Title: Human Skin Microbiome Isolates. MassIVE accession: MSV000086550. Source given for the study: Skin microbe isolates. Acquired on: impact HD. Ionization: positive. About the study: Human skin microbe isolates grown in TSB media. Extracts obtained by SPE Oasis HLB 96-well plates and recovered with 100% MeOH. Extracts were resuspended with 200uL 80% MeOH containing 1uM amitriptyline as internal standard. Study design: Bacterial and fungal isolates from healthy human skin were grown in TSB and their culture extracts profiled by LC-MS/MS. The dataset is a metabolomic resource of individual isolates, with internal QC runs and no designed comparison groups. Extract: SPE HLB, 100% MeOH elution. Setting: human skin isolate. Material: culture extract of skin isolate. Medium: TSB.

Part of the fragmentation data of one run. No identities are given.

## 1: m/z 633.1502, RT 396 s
[
223.0510;0.034
224.0515;0.032
225.0264;0.028
281.0417;0.023
286.0009;0.041
286.9892;0.024
299.0527;0.047
301.0480;0.029
329.1472;0.023
329.2313;0.040
357.0618;0.088
358.0616;0.046
360.0231;0.028
630.4294;0.032
631.4316;0.039
631.4936;0.065
631.5736;0.023
633.1502;1.000
]

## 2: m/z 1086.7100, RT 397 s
[
1082.6794;0.021
1086.7114;1.000
]

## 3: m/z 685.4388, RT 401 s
[
183.1301;0.041
311.2798;0.045
437.1863;0.024
519.2609;0.022
682.6441;0.042
685.4365;1.000
]

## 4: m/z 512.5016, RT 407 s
[
88.0497;0.077
102.0676;0.081
163.1279;0.055
184.8734;0.071
209.0628;0.051
255.1043;0.061
256.2512;1.000
257.2512;0.100
274.2686;0.060
283.2516;0.994
284.2542;0.295
311.2831;0.079
319.2144;0.051
339.1383;0.051
509.2432;0.051
510.2883;0.045
510.8451;0.046
512.5025;0.588
]

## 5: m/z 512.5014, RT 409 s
[
102.0642;0.049
184.8730;0.098
195.0840;0.056
209.0634;0.087
228.2200;0.070
256.2505;1.000
257.2551;0.274
274.2626;0.081
283.2523;0.812
284.2560;0.255
311.2845;0.048
312.2816;0.044
509.2388;0.054
509.2713;0.067
510.3104;0.041
512.4986;0.302
]

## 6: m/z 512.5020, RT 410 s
[
171.0434;0.055
172.9607;0.046
184.8715;0.130
193.0626;0.044
228.2151;0.101
237.0950;0.048
256.2502;1.000
257.2534;0.192
267.1075;0.053
274.2625;0.081
283.2502;0.893
284.2534;0.263
311.2870;0.082
509.2595;0.062
510.3143;0.044
512.5001;0.688
]

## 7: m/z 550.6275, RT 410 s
[
70.0357;0.021
183.1353;0.022
184.8711;0.028
211.1306;0.050
229.1422;0.071
235.1173;0.018
298.3367;0.062
299.3347;0.021
321.1944;0.023
326.1969;0.026
511.2912;0.039
547.3463;0.024
550.6267;1.000
]

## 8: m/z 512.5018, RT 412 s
[
88.0479;0.073
184.8711;0.064
185.8732;0.043
228.2166;0.054
256.2508;0.919
257.2549;0.262
267.1038;0.065
274.2612;0.110
283.2540;1.000
284.2556;0.191
311.2863;0.070
349.1797;0.047
509.3080;0.067
510.3282;0.046
512.5011;0.507
]

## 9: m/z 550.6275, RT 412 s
[
183.1326;0.054
184.8723;0.026
211.1263;0.049
229.1398;0.113
244.1171;0.018
298.3347;0.049
326.2003;0.027
547.3586;0.023
550.6274;1.000
]

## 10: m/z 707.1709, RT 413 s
[
223.0482;0.019
284.8028;0.021
285.0009;0.018
285.9955;0.014
301.0478;0.018
355.0660;0.018
356.0625;0.014
357.0575;0.026
359.0215;0.018
372.1028;0.014
495.2641;0.049
551.3255;0.032
607.3971;0.031
663.4663;0.015
664.4554;0.022
705.3654;0.020
705.5187;0.021
707.1702;1.000
]

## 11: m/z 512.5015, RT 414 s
[
109.0756;0.072
123.0208;0.063
179.0870;0.042
181.0622;0.044
184.8681;0.059
197.0619;0.059
228.2166;0.069
256.2494;0.697
257.1949;0.051
257.2537;0.113
265.0891;0.049
274.2607;0.058
283.2509;1.000
284.2519;0.159
295.1396;0.044
311.2841;0.145
341.1404;0.043
509.3119;0.145
510.2451;0.047
510.3142;0.127
512.4993;0.536
]

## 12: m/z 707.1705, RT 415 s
[
123.0188;0.029
149.0186;0.011
181.0636;0.010
184.8711;0.022
197.0596;0.010
223.0482;0.018
224.0516;0.014
225.0455;0.011
301.0483;0.017
355.0595;0.012
356.0598;0.026
357.0620;0.028
361.0170;0.013
373.0955;0.015
429.0867;0.011
431.0883;0.012
439.2086;0.014
495.2615;0.040
496.2565;0.012
551.3258;0.039
552.3371;0.018
607.3896;0.032
608.3932;0.022
663.4496;0.025
704.4766;0.011
705.3809;0.015
705.5205;0.015
707.1699;1.000
]

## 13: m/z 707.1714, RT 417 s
[
285.0023;0.032
301.0533;0.031
358.0561;0.037
495.2628;0.119
496.2677;0.028
551.3294;0.083
552.3276;0.039
607.3899;0.101
608.3855;0.036
663.4489;0.099
664.4586;0.048
705.3866;0.071
705.5081;0.047
707.1695;1.000
]

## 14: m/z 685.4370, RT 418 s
[
311.2838;0.007
685.4369;1.000
]

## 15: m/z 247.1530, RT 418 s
[
120.0557;0.052
124.0642;1.000
125.0648;0.054
148.0663;0.273
154.0541;0.074
165.0937;0.114
]

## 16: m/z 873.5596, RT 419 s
[
123.0175;0.010
145.0284;0.010
200.9358;0.008
219.0816;0.009
617.3148;0.035
645.3416;0.013
659.3631;0.021
663.4637;0.008
870.4827;0.011
873.5593;1.000
]

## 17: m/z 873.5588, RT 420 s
[
353.1945;0.009
510.4531;0.006
511.4473;0.010
579.5280;0.008
617.3167;0.039
618.3188;0.011
631.3279;0.008
632.3531;0.007
645.3475;0.008
659.3641;0.023
660.3633;0.011
685.4445;0.012
870.4576;0.009
873.5579;1.000
]

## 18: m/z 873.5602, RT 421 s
[
217.0887;0.012
326.9312;0.012
588.2960;0.011
617.3125;0.058
618.3152;0.015
645.3394;0.021
659.3575;0.019
685.4435;0.011
873.5606;1.000
]

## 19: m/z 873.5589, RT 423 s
[
617.3116;0.050
659.3674;0.029
685.4435;0.035
873.5593;1.000
]

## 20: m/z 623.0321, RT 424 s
[
267.9287;0.046
269.9255;0.060
287.9357;0.054
289.9309;0.098
290.9162;0.044
291.9272;0.044
331.9445;0.117
351.9523;0.105
353.9496;0.043
373.9576;0.042
393.9635;0.240
395.9590;0.054
413.9722;0.186
415.9675;0.147
455.9830;0.231
457.9788;0.070
475.9905;0.235
477.9855;0.377
540.0046;1.000
541.0078;0.066
558.0150;0.322
623.0322;0.847
]

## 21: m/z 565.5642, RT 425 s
[
184.8692;0.066
267.2527;0.052
281.2849;0.105
282.2675;1.000
283.2677;0.202
284.2839;0.140
299.2938;0.187
300.3021;0.080
309.3136;0.182
310.3016;0.979
311.3035;0.250
312.3120;0.092
327.3268;0.174
335.1582;0.040
563.3724;0.055
563.4399;0.131
]

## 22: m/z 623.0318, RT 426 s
[
245.9231;0.044
269.9260;0.048
287.9371;0.043
289.9316;0.071
290.9167;0.043
291.9282;0.044
329.9522;0.052
331.9445;0.136
333.9415;0.063
349.9565;0.050
351.9520;0.099
353.9456;0.058
373.9600;0.042
393.9645;0.235
413.9702;0.140
415.9657;0.159
455.9831;0.189
457.9773;0.068
475.9899;0.211
477.9853;0.346
540.0037;1.000
541.0065;0.089
558.0164;0.318
623.0305;0.767
]

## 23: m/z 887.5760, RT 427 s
[
299.2476;0.013
645.3490;0.045
646.3469;0.018
685.4257;0.010
885.5490;0.009
887.5750;1.000
]

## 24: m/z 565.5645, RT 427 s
[
281.2848;0.168
282.2683;1.000
283.2709;0.287
284.2792;0.092
299.2928;0.139
300.2990;0.063
309.3165;0.183
310.3005;0.877
311.3047;0.319
312.3098;0.076
327.3272;0.171
563.4199;0.117
565.5654;0.048
]

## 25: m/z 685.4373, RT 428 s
[
685.3330;0.005
685.4368;1.000
]

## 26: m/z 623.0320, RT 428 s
[
269.9248;0.059
287.9359;0.042
289.9314;0.070
329.9472;0.052
331.9436;0.128
333.9397;0.045
349.9548;0.039
351.9527;0.083
353.9466;0.040
373.9551;0.046
393.9629;0.196
413.9721;0.166
415.9676;0.129
455.9819;0.173
457.9789;0.061
475.9889;0.212
477.9851;0.415
478.9846;0.055
540.0032;0.944
541.0050;0.111
558.0140;0.287
623.0309;1.000
]

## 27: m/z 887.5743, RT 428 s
[
158.9436;0.018
337.2112;0.009
645.3475;0.041
646.3492;0.016
685.4310;0.011
887.5731;1.000
]

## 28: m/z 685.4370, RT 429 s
[
685.4370;1.000
]

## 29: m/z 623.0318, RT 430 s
[
269.9244;0.067
287.9371;0.050
289.9324;0.072
291.9269;0.042
309.9433;0.041
311.9395;0.041
329.9487;0.047
331.9444;0.158
351.9510;0.099
352.9394;0.048
353.9504;0.048
393.9639;0.238
395.9648;0.041
413.9702;0.176
415.9667;0.156
455.9833;0.184
457.9782;0.067
475.9882;0.239
477.9853;0.366
478.9818;0.044
540.0042;1.000
541.0068;0.084
558.0146;0.360
623.0313;0.893
]

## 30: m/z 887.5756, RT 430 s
[
406.1462;0.010
631.3333;0.015
645.3463;0.036
646.3438;0.017
685.4366;0.017
687.5607;0.009
885.8711;0.009
887.5743;1.000
]

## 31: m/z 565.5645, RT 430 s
[
281.2849;0.128
282.2678;0.772
283.2733;0.151
284.2843;0.075
299.2942;0.153
300.2980;0.079
309.3167;0.159
310.3003;1.000
311.3006;0.284
312.3113;0.053
327.3285;0.149
]

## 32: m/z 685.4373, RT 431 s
[
685.4370;1.000
]

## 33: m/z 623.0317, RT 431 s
[
269.9249;0.045
274.9228;0.054
287.9350;0.051
289.9330;0.077
291.9267;0.047
311.9383;0.046
331.9447;0.113
351.9532;0.093
353.9516;0.045
373.9558;0.051
393.9641;0.250
413.9718;0.132
415.9670;0.166
455.9825;0.180
457.9801;0.057
475.9906;0.231
477.9857;0.394
478.9819;0.047
540.0043;1.000
541.0085;0.117
558.0151;0.352
559.0161;0.049
623.0329;0.941
]

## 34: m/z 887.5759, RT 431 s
[
184.8690;0.012
226.9360;0.022
631.3341;0.032
632.3324;0.016
645.3474;0.047
659.3625;0.025
685.4346;0.011
686.4517;0.014
728.5034;0.012
887.5770;1.000
]

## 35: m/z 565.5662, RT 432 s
[
281.2815;0.126
282.2688;0.960
283.2717;0.214
299.2929;0.193
300.2981;0.051
309.3154;0.139
310.2999;1.000
311.3014;0.277
327.3279;0.182
328.3311;0.061
]

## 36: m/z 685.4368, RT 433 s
[
685.4369;1.000
]

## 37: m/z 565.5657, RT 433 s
[
281.2835;0.167
282.2664;1.000
283.2711;0.241
284.2825;0.041
299.2942;0.194
300.2939;0.054
309.3163;0.164
310.3009;0.891
311.3046;0.276
327.3281;0.189
328.3279;0.047
563.4227;0.044
565.5692;0.045
]

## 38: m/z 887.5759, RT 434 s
[
158.9441;0.028
226.9373;0.029
631.3291;0.081
645.3543;0.031
659.3591;0.036
685.4406;0.047
887.5723;1.000
]

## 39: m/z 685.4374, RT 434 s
[
685.4367;1.000
]

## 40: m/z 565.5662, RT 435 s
[
281.2837;0.111
282.2682;1.000
283.2711;0.212
284.2789;0.071
299.2952;0.193
309.3161;0.145
310.3008;0.987
311.3040;0.233
312.3086;0.042
327.3268;0.178
328.3320;0.067
563.3785;0.048
]

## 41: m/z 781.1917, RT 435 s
[
105.0439;0.026
116.1199;0.179
117.1214;0.023
118.1006;0.018
122.0731;0.064
224.0475;0.016
226.9352;0.021
286.9960;0.017
299.0495;0.021
300.0568;0.015
301.0513;0.014
355.0567;0.023
356.0598;0.029
357.0670;0.022
359.0167;0.023
361.0238;0.020
371.1546;0.015
431.0875;0.022
495.2614;0.028
496.2766;0.016
551.3268;0.043
587.5483;0.019
607.3873;0.022
608.3975;0.017
777.5573;0.018
779.5040;0.014
781.1907;1.000
]

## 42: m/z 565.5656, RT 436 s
[
267.2534;0.042
281.2836;0.194
282.2680;0.933
283.2702;0.209
299.2962;0.145
309.3156;0.166
310.3007;1.000
311.3054;0.198
312.3189;0.055
327.3277;0.160
565.5645;0.050
]

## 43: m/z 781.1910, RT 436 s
[
105.0459;0.049
116.1200;0.204
118.0990;0.021
122.0733;0.075
198.9548;0.016
223.0468;0.016
224.0570;0.017
225.0317;0.020
226.9354;0.017
285.0024;0.016
299.0538;0.041
300.0515;0.019
301.0468;0.022
355.0625;0.058
356.0607;0.036
357.0614;0.059
359.0220;0.038
360.0236;0.017
431.0813;0.017
495.2610;0.054
551.3301;0.020
552.3322;0.015
607.3924;0.061
608.3935;0.024
663.4612;0.027
777.5654;0.030
779.3327;0.019
781.1898;1.000
]

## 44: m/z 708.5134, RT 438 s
[
439.1977;0.190
440.2037;0.063
495.2625;0.739
496.2668;0.383
497.2727;0.097
551.3281;1.000
552.3307;0.418
553.3311;0.080
607.3926;0.899
608.3940;0.379
609.3926;0.104
663.4526;0.622
664.4593;0.262
665.4624;0.080
705.2050;0.109
705.3816;0.093
705.5112;0.084
706.2102;0.146
708.5060;0.044
]

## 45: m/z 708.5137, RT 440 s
[
90.9497;0.042
200.9339;0.065
311.2841;0.046
439.2010;0.221
495.2636;1.000
496.2659;0.421
497.2695;0.083
551.3253;0.907
552.3263;0.358
553.3276;0.092
607.3908;0.881
608.3911;0.291
609.3934;0.116
663.4576;0.400
664.4591;0.292
665.4619;0.114
705.3873;0.095
705.5090;0.102
]

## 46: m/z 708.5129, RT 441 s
[
158.9471;0.070
184.8712;0.049
193.0639;0.045
363.1633;0.056
383.1272;0.057
439.1951;0.249
495.2624;1.000
496.2642;0.323
497.2597;0.087
551.3298;0.935
552.3291;0.386
553.3310;0.058
607.3888;0.836
608.3943;0.388
609.3920;0.064
663.4531;0.451
664.4575;0.319
665.4711;0.096
705.3719;0.055
705.5146;0.073
706.3891;0.063
708.5117;0.060
]

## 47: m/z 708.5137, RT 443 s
[
158.9448;0.052
223.0806;0.065
309.1637;0.065
311.1301;0.052
439.1998;0.168
440.2056;0.051
495.2637;1.000
496.2655;0.426
551.3268;0.836
552.3300;0.414
553.3232;0.055
607.3932;0.626
608.3969;0.285
609.3910;0.060
663.4538;0.513
664.4603;0.233
665.4631;0.076
705.3664;0.102
705.5479;0.113
706.4286;0.055
]

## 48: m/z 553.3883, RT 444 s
[
229.1396;0.041
298.3376;0.075
313.1700;0.162
550.6270;1.000
551.3428;0.053
551.6293;0.476
553.3901;0.040
]

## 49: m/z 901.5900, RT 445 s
[
216.9089;0.028
240.9579;0.030
588.5517;0.024
645.3423;0.073
646.3454;0.030
647.3481;0.022
659.3661;0.050
898.5064;0.030
901.5920;1.000
]

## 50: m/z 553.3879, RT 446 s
[
298.3331;0.057
313.1698;0.127
550.6267;1.000
551.3554;0.041
551.6305;0.520
553.3870;0.061
]

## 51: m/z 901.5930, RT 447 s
[
184.8716;0.065
226.9351;0.048
299.2509;0.034
645.3463;0.125
646.3599;0.063
659.3644;0.042
898.4979;0.033
899.4693;0.037
901.5886;1.000
]
